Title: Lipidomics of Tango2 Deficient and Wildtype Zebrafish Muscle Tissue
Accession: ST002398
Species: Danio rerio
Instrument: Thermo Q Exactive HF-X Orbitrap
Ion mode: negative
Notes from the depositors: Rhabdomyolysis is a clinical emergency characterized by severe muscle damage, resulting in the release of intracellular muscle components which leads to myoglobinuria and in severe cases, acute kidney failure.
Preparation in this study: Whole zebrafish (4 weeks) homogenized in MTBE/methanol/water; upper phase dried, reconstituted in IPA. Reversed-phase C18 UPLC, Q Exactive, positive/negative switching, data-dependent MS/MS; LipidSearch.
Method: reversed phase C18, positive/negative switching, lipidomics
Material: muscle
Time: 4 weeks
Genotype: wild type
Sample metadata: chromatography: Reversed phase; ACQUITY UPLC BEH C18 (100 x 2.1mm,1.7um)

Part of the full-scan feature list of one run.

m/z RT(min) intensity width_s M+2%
411.3487 3.35 4.5e5 15 -
669.0520 3.35 3.6e5 15 -
1075.0782 3.35 3.4e5 41 -
471.0250 3.35 3.1e5 16 -
410.3363 3.35 2.6e5 24 -
218.9138 3.37 1.3e6 26 -
453.1066 3.37 1.1e6 20 -
536.1647 3.37 8.8e5 20 44
515.3763 3.37 8.1e5 21 -
973.6304 3.37 7.6e5 15 -
796.0857 3.37 3.4e5 15 -
431.0125 3.37 3.0e5 149 -
437.3645 3.37 3.0e5 8 -
562.1127 3.39 1.7e6 11 71
698.2895 3.39 7.0e5 28 -
546.1938 3.39 6.5e5 17 -
437.2471 3.39 4.2e5 20 -
895.1363 3.39 2.9e5 28 -
524.1402 3.39 2.9e5 15 -
454.2853 3.39 2.9e5 19 -
791.5154 3.42 1.0e6 9 -
409.3332 3.42 8.6e5 25 -
455.1035 3.42 7.5e5 20 -
530.1305 3.42 5.7e5 20 -
351.2212 3.42 4.2e5 17 -
910.1437 3.42 3.4e5 15 -
427.3432 3.42 2.3e5 12 -
294.1828 3.42 1.9e5 13 -
218.9174 3.44 9.9e5 26 -
353.3065 3.44 5.8e5 30 -
529.3058 3.44 4.0e5 24 -
651.2877 3.44 3.7e5 25 -
321.2112 3.46 1.7e6 15 -
863.5494 3.46 9.3e5 25 -
634.3748 3.46 7.4e5 8 -
530.3058 3.46 6.2e5 40 -
837.0924 3.46 3.0e5 7 -
563.3635 3.48 3.7e5 5 -
320.9969 3.48 2.5e5 40 -
1006.6883 3.51 1.7e6 11 20
1013.7335 3.51 8.6e5 9 -
546.2831 3.51 5.7e5 25 -
578.2198 3.51 3.4e5 8 -
367.0348 3.51 2.3e5 43 -
344.9969 3.51 2.1e5 13 -
296.9969 3.51 1.7e5 16 -
572.3854 3.53 1.2e6 20 -
512.3641 3.53 1.1e6 21 -
603.1609 3.53 6.1e5 22 -
592.3633 3.53 5.7e5 11 -
980.6752 3.53 4.0e5 15 -
568.2678 3.53 3.3e5 21 -
979.5808 3.53 2.9e5 16 -
861.6228 3.53 2.6e5 23 -
218.9095 3.55 6.6e5 22 -
964.6444 3.55 4.2e5 15 -
605.1585 3.55 4.0e5 18 -
863.6163 3.55 3.8e5 9 -
846.0825 3.55 3.4e5 55 -
554.3264 3.55 2.3e5 21 -
269.2488 3.57 4.5e5 37 -
361.0097 3.57 2.0e5 12 -
513.1676 3.57 1.7e5 12 -
454.1139 3.60 3.8e5 30 -
575.3094 3.60 2.1e5 12 -
349.2756 3.62 1.2e6 20 -
429.1062 3.62 1.1e6 12 44
841.5334 3.62 4.9e5 13 -
538.1127 3.64 1.2e6 12 -
289.2964 3.64 7.4e5 24 -
522.1934 3.64 4.6e5 18 -
266.9867 3.64 3.0e5 88 -
355.3226 3.64 2.1e5 20 -
540.1098 3.66 1.2e6 12 34
574.3539 3.66 6.0e5 22 -
512.1645 3.66 6.0e5 18 -
864.5146 3.66 3.2e5 15 -
500.1402 3.66 2.7e5 11 -
549.3099 3.66 2.6e5 7 -
527.3255 3.66 2.5e5 12 -
862.6250 3.69 8.6e5 13 -
610.2044 3.69 8.5e5 21 76
553.3271 3.69 6.0e5 15 -
986.6248 3.69 5.0e5 15 -
506.1300 3.69 4.0e5 13 -
537.3536 3.69 3.8e5 15 -
994.6839 3.69 3.1e5 12 -
365.0035 3.69 1.9e5 14 -
511.4010 3.69 1.7e5 21 -
484.3326 3.71 2.3e6 19 -
383.3172 3.71 5.4e5 18 -
543.2982 3.71 3.0e5 17 -
420.9909 3.71 2.7e5 41 -
436.0278 3.71 2.0e5 17 -
862.6098 3.73 1.1e6 19 -
522.0710 3.73 3.1e5 13 -
287.2866 3.73 2.8e5 12 -
536.2543 3.73 2.7e5 15 -
429.0886 3.73 2.5e5 10 -
402.1483 3.73 2.1e5 7 -
324.9906 3.76 1.8e5 23 -
864.5450 3.78 3.5e5 23 -
460.0652 3.78 2.4e5 13 -
524.0686 3.78 2.2e5 13 -
466.0536 3.81 1.2e6 11 -
472.0888 3.81 6.1e5 10 -
401.1432 3.81 4.8e5 17 -
474.0855 3.81 4.0e5 10 -
455.1221 3.81 2.7e5 14 -
201.8020 3.81 2.4e5 23 -
1666.9704 3.81 2.0e5 13 -
494.3264 3.83 2.7e6 32 -
554.3479 3.83 2.5e6 36 -
464.3154 3.83 4.4e5 17 -
283.1108 3.83 2.8e5 7 -
489.2785 3.85 4.6e5 11 -
518.1068 3.85 4.4e5 20 -
297.1530 3.85 2.4e5 23 -
485.2800 3.85 1.9e5 17 -
271.2280 3.85 1.8e5 9 -
405.1065 3.88 1.8e6 10 57
514.1125 3.88 1.6e6 13 84
476.1400 3.88 4.3e5 13 -
488.1650 3.88 4.2e5 17 -
498.1934 3.88 3.9e5 18 -
425.2581 3.88 2.3e5 26 -
310.1778 3.88 2.2e5 16 -
467.3751 3.90 7.2e5 19 -
482.1299 3.90 6.9e5 10 -
504.3106 3.90 4.0e5 28 -
1365.9822 3.90 3.1e5 49 -
839.0915 3.90 1.8e5 20 -
404.0929 3.90 1.7e5 10 -
526.3531 3.92 6.6e5 17 -
495.4069 3.92 2.4e5 17 -
767.5150 3.92 1.9e5 10 -
322.9934 3.95 2.0e5 20 -
218.9110 3.97 7.9e5 22 -
436.0639 3.97 6.1e5 13 -
464.1520 3.97 3.5e5 16 -
417.1094 3.97 3.2e5 16 -
387.1938 3.97 2.5e5 10 -
294.1830 3.97 2.4e5 34 -
248.9958 3.97 2.3e5 46 -
373.0103 3.97 2.3e5 16 -
398.1142 3.97 2.2e5 10 -
466.3312 3.99 9.9e5 20 -
396.1171 3.99 6.7e5 16 -
423.1083 3.99 5.8e5 13 -
390.2692 3.99 5.0e5 10 -
381.2322 3.99 3.9e5 34 -
421.1078 3.99 3.6e5 14 -
413.1932 3.99 3.3e5 13 -
861.6115 3.99 3.3e5 22 -
405.0891 3.99 3.3e5 13 -
422.1095 3.99 2.8e5 13 -
423.3487 3.99 2.6e5 32 -
458.1176 3.99 2.2e5 6 -
377.1436 4.02 2.6e6 16 -
277.2179 4.02 2.0e6 19 -
448.0885 4.02 1.2e6 16 64
862.6092 4.02 1.1e6 9 -
498.0714 4.02 7.7e5 23 -
680.3091 4.02 7.5e5 7 -
863.5034 4.02 6.0e5 9 -
365.2372 4.02 5.2e5 14 -
500.0683 4.02 5.0e5 15 -
403.0905 4.02 4.6e5 20 -
439.3799 4.02 3.9e5 17 -
464.1363 4.02 3.2e5 6 -
420.1085 4.02 3.0e5 12 -
746.6158 4.02 2.9e5 19 -
219.8918 4.02 2.7e5 46 -
813.0730 4.02 2.6e5 33 -
203.8319 4.02 2.5e5 6 -
367.3223 4.02 2.4e5 19 -
299.2595 4.02 2.1e5 20 -
466.2949 4.04 2.3e6 22 -
439.0629 4.04 2.0e6 17 -
528.1516 4.04 1.5e6 19 -
530.1487 4.04 9.9e5 20 -
462.1405 4.04 5.5e5 15 -
863.5569 4.04 5.1e5 9 -
566.1257 4.04 4.7e5 17 -
468.1464 4.04 4.7e5 14 -
700.3678 4.04 3.6e5 10 -
599.3256 4.04 3.5e5 15 -
837.0926 4.04 2.3e5 14 -
409.2632 4.04 1.9e5 12 -
436.2844 4.07 1.5e6 19 -
218.9197 4.07 4.7e5 22 -
506.1482 4.07 3.9e5 19 -
492.3470 4.07 2.9e5 15 -
228.9893 4.07 1.6e5 15 -
796.0857 4.09 4.1e5 32 -
669.0525 4.09 2.7e5 60 -
228.9693 4.09 1.9e5 9 -
542.1253 4.12 3.1e5 12 -
405.0160 4.12 2.8e5 48 -
921.1731 4.12 2.8e5 25 -
